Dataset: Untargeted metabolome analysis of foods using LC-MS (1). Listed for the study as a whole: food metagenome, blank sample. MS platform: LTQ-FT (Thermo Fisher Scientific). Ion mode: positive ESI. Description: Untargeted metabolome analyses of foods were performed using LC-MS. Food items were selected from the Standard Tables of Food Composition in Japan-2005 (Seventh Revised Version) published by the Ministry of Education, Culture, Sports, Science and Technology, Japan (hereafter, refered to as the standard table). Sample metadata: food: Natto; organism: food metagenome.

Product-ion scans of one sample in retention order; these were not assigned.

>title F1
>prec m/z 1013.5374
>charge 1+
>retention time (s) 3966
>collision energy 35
m/z | 相対強度
776.760 | 283
892.724 | 999
943.502 | 847
$$$$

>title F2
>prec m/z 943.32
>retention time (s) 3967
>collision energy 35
m/z | 相対強度
496.353 | 486
604.586 | 493
743.641 | 328
777.344 | 529
778.007 | 310
815.150 | 544
867.737 | 999
890.713 | 212
925.074 | 477
928.721 | 180
$$$$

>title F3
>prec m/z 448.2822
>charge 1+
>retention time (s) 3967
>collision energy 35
m/z | 相対強度
156.141 | 207
255.073 | 46
283.223 | 101
289.204 | 81
299.250 | 67
303.154 | 583
313.229 | 425
317.193 | 176
331.170 | 999
430.231 | 164
$$$$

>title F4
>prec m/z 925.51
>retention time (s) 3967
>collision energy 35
m/z | 相対強度
629.588 | 412
684.971 | 525
750.463 | 502
798.640 | 604
826.594 | 752
860.503 | 775
874.469 | 563
882.110 | 444
903.256 | 600
907.386 | 999
$$$$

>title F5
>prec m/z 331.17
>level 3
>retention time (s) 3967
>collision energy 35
m/z | 相対強度
156.128 | 115
303.198 | 999
$$$$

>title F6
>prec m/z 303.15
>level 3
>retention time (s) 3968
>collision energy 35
m/z | 相対強度
156.142 | 999
285.397 | 135
$$$$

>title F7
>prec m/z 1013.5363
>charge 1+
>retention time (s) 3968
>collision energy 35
m/z | 相対強度
633.045 | 653
723.455 | 316
754.830 | 949
851.575 | 694
882.683 | 649
994.806 | 999
$$$$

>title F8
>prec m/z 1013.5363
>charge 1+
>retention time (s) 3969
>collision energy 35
m/z | 相対強度
526.465 | 374
751.397 | 246
812.091 | 642
835.860 | 849
883.792 | 403
903.702 | 347
939.760 | 511
952.131 | 256
953.555 | 567
997.404 | 999
$$$$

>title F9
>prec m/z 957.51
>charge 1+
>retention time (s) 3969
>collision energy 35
m/z | 相対強度
485.495 | 498
584.198 | 337
686.413 | 566
749.268 | 315
826.469 | 999
848.233 | 484
871.601 | 297
875.775 | 310
881.718 | 597
884.175 | 438
$$$$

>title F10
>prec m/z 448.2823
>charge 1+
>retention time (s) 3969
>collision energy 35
m/z | 相対強度
156.103 | 146
255.062 | 53
283.150 | 72
299.148 | 68
303.200 | 570
313.210 | 367
317.202 | 185
331.127 | 999
430.159 | 127
$$$$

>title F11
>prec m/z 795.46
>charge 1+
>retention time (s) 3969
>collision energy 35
m/z | 相対強度
420.797 | 69
421.429 | 325
439.237 | 700
557.301 | 185
579.289 | 189
597.363 | 999
615.518 | 98
663.466 | 52
708.056 | 87
743.127 | 80
$$$$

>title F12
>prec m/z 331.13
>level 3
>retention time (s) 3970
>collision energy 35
m/z | 相対強度
156.087 | 185
303.113 | 999
$$$$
